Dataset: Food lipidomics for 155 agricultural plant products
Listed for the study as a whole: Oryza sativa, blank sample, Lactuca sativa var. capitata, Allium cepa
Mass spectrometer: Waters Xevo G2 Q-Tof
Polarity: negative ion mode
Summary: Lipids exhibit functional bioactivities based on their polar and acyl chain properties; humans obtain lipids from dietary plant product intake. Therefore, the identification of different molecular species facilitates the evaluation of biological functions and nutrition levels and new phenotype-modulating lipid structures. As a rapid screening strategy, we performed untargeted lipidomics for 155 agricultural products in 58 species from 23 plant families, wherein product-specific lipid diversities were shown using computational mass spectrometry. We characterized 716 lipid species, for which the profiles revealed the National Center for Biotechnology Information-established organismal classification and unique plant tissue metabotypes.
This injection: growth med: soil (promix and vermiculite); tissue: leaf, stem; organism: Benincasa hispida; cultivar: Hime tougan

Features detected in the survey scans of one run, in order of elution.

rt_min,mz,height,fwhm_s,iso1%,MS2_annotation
4.05,738.510,2.3e4,8,52,PE 36:4; C41H74NO8P [M-H]-
4.05,861.551,7.6e3,6,40,
4.05,1496.047,1.0e3,9,103,
4.08,961.613,7.0e3,11,41,
4.08,659.469,2.1e3,12,-,
4.08,776.547,1.3e3,10,-,
4.11,847.560,4.8e3,6,-,
4.11,598.508,2.8e3,4,-,
4.11,711.498,2.7e3,10,-,
4.11,864.555,1.1e3,5,-,
4.11,849.564,1.0e3,10,-,
4.11,615.498,8.7e2,5,-,
4.11,100.935,8.4e2,12,-,
4.13,735.521,2.6e3,5,-,
4.14,773.538,2.7e3,4,52,
4.14,764.528,1.1e3,5,-,
4.16,802.563,6.9e4,7,50,
4.16,1560.125,2.4e3,5,66,
4.16,742.542,1.9e3,6,49,
4.16,816.574,1.3e3,8,-,
4.16,836.569,1.1e3,7,-,
4.17,797.545,2.8e4,6,50,
4.17,787.518,2.7e3,6,-,
4.17,1467.047,2.4e3,7,79,
4.17,815.535,1.3e3,11,-,
4.19,1472.066,3.3e3,4,87,
4.19,661.483,8.6e2,9,25,
4.22,714.510,7.5e4,7,45,PE 34:2; C39H74NO8P [M-H]-
4.22,747.521,4.3e4,7,46,PG 34:1; C40H77O10P [M-H]-
4.22,987.626,5.9e3,6,-,
4.22,598.509,4.0e3,6,-,
4.22,1526.074,2.9e3,7,-,
4.22,1431.026,1.9e3,6,-,
4.22,989.628,1.2e3,8,-,
4.22,1528.102,7.9e2,9,-,
4.25,823.561,2.1e4,6,59,
4.25,1494.070,2.3e3,8,-,
4.25,600.523,1.1e3,8,-,
4.27,840.553,3.4e3,11,47,
4.27,687.497,1.8e3,7,32,
4.27,773.540,1.6e3,5,-,
4.27,180.840,9.7e2,22,-,
4.27,1498.078,8.5e2,12,70,
4.30,1500.072,3.0e3,8,93,
4.30,178.842,2.0e3,25,-,
4.30,1533.110,9.5e2,13,-,
4.32,749.534,4.2e4,7,43,PG 34:0; C40H79O10P [M-H]-
4.32,561.483,8.7e2,6,-,
4.35,828.577,2.1e4,13,44,
4.35,849.572,1.9e3,9,70,
4.37,775.547,1.3e3,5,-,
4.39,740.520,8.2e3,7,43,C41H76NO8P [M-H]-
4.39,480.446,1.1e3,4,-,
4.40,799.554,7.1e3,6,59,
4.40,713.511,3.0e3,6,-,
4.40,816.563,2.9e3,6,-,
4.40,778.562,1.6e3,6,-,
4.40,789.526,1.2e3,5,-,
4.40,728.525,1.2e3,4,-,
4.40,854.579,1.2e3,4,-,
4.40,791.549,7.9e2,6,-,
4.42,600.521,1.4e3,5,-,
4.43,989.637,1.5e3,6,68,
4.43,837.569,9.9e2,6,62,
4.45,804.576,9.4e3,12,60,
4.45,842.579,8.8e2,9,68,
4.47,716.521,3.3e3,7,40,
4.47,931.482,2.0e3,5,65,
4.49,951.511,4.1e5,6,74,
4.49,965.527,1.0e4,6,73,
4.49,968.508,6.8e3,8,77,
4.49,825.568,4.1e3,8,76,
4.49,195.813,1.2e3,7,-,
4.51,1001.531,1.3e3,8,92,
4.51,1017.520,8.7e2,7,-,
4.51,197.810,8.5e2,7,-,
4.53,1065.490,5.8e3,8,95,
4.53,989.537,1.8e3,8,-,
4.53,942.487,1.5e3,6,-,
4.53,944.491,9.3e2,6,-,
4.53,993.525,9.2e2,10,39,
4.55,990.534,3.6e3,7,67,
4.56,842.565,8.1e2,7,-,
4.59,775.554,2.0e3,5,37,
4.61,1011.530,9.7e2,7,78,
4.62,742.540,1.1e4,6,53,
4.63,584.527,1.5e3,6,46,
4.63,770.571,9.0e2,8,-,
4.65,830.592,2.3e4,9,49,PC 36:2; C44H84NO8P [M+HCOO]-
4.65,852.590,1.0e3,6,-,
4.65,851.589,9.0e2,6,-,
4.65,1528.135,8.4e2,5,-,
4.67,768.556,1.9e3,4,-,
4.69,581.527,2.9e3,4,42,
4.69,801.574,1.5e3,5,-,
4.69,820.566,1.1e3,12,-,
4.69,598.517,9.1e2,4,-,
4.69,818.604,8.4e2,6,-,
4.69,777.560,8.0e2,4,-,
4.70,847.591,1.0e3,11,-,
4.72,933.503,8.5e2,7,-,
4.75,951.513,6.9e4,5,80,
4.75,968.504,5.7e3,4,78,
4.75,1065.492,3.9e3,4,96,
4.75,990.535,2.3e3,5,88,
4.75,774.606,2.0e3,6,50,
4.75,995.519,8.8e2,8,59,
4.76,965.526,2.5e3,4,74,
4.76,941.484,2.4e3,5,75,
4.76,989.541,1.5e3,3,-,
4.76,1004.516,8.8e2,5,-,
4.76,197.808,8.7e2,8,-,
4.76,1001.533,8.3e2,7,82,
4.78,195.810,9.5e2,6,-,
4.82,814.642,3.8e3,4,47,
4.82,768.555,3.0e3,6,42,
4.82,974.629,2.2e3,5,57,
4.82,827.596,1.7e3,7,-,
4.83,860.649,9.0e3,5,51,C47H90NO12-
4.83,850.621,5.2e3,5,58,
4.83,877.639,4.3e3,6,52,
4.83,912.620,9.6e2,5,-,
4.87,109.041,9.5e2,16,-,
4.87,508.476,2.9e3,3,-,
4.87,857.616,8.9e2,5,-,
4.88,998.534,1.2e3,4,-,
4.88,840.580,3.4e3,14,-,
4.88,912.609,9.7e2,1,-,
4.89,158.976,1.3e3,12,-,
4.89,669.455,8.0e2,7,-,
4.90,856.609,1.2e3,8,-,
4.90,776.622,1.1e3,4,-,
4.91,744.563,1.0e3,2,-,
4.91,439.415,8.9e2,3,-,
4.91,841.582,2.1e3,7,-,
4.91,952.530,8.0e2,1,-,
4.92,197.809,9.2e2,12,-,
4.93,450.352,8.6e2,5,-,
4.95,935.521,7.8e3,4,79,
4.95,952.514,1.6e3,5,-,
4.96,997.523,2.4e3,12,-,
4.98,842.647,1.0e3,5,-,
4.99,1011.552,8.3e2,3,39,
4.99,832.610,4.2e3,9,55,
4.99,158.977,1.4e3,6,-,
4.99,859.621,1.3e3,5,-,
5.02,841.583,1.3e3,7,-,
5.04,891.657,1.7e3,4,-,
5.04,802.569,8.8e2,5,-,
5.04,998.523,1.5e3,13,-,
5.05,875.669,1.4e3,4,27,
5.05,866.639,7.8e2,4,46,
5.06,864.637,1.4e3,4,-,
5.06,874.667,2.2e3,5,-,
5.07,180.840,1.0e3,3,-,
5.07,865.634,8.8e2,2,-,
5.07,770.573,6.4e3,5,50,
5.09,109.041,9.1e2,9,-,
5.10,999.528,8.7e2,9,53,
5.11,953.530,3.4e3,5,77,
5.12,844.649,9.7e2,2,53,
5.12,972.528,1.3e3,13,-,
5.13,969.525,6.5e3,8,68,
5.13,841.578,8.5e2,4,-,
5.14,197.807,1.1e3,6,-,
5.14,858.619,1.1e3,3,37,
5.14,669.454,8.7e2,11,-,
5.14,1083.509,8.2e2,2,65,
5.15,842.593,3.1e3,9,57,
5.15,609.559,2.8e3,3,-,
5.15,971.527,2.7e3,11,-,
5.15,986.515,9.1e2,8,87,
5.16,858.628,8.3e2,6,-,
5.17,100.934,1.5e3,17,-,
5.17,610.568,9.5e2,2,-,
5.17,998.527,9.3e2,2,-,
5.17,883.542,1.4e3,2,-,
5.18,715.585,5.3e3,3,58,
5.18,688.566,3.9e3,3,53,
5.18,812.572,3.9e3,2,54,
5.18,652.589,2.8e3,3,60,
5.18,158.979,1.0e3,3,-,
5.19,698.595,7.1e3,3,38,
5.21,1546.127,1.9e3,5,57,
5.22,1038.464,1.1e3,7,-,
5.22,197.809,1.0e3,17,-,
5.24,927.508,3.7e3,10,74,
5.24,981.531,1.3e3,13,-,
5.24,1081.410,1.1e3,10,105,
5.24,990.491,1.0e3,7,-,
5.24,195.813,9.9e2,16,-,
5.24,983.538,7.8e2,12,-,
5.26,937.534,6.9e5,7,73,
5.26,951.550,1.8e4,7,77,
5.26,938.693,7.2e3,6,49,
5.28,954.530,7.4e3,11,61,
5.28,842.671,2.0e3,8,51,
5.28,1083.421,8.6e2,9,-,
5.30,888.679,6.7e3,7,59,
5.30,988.568,1.4e3,9,-,
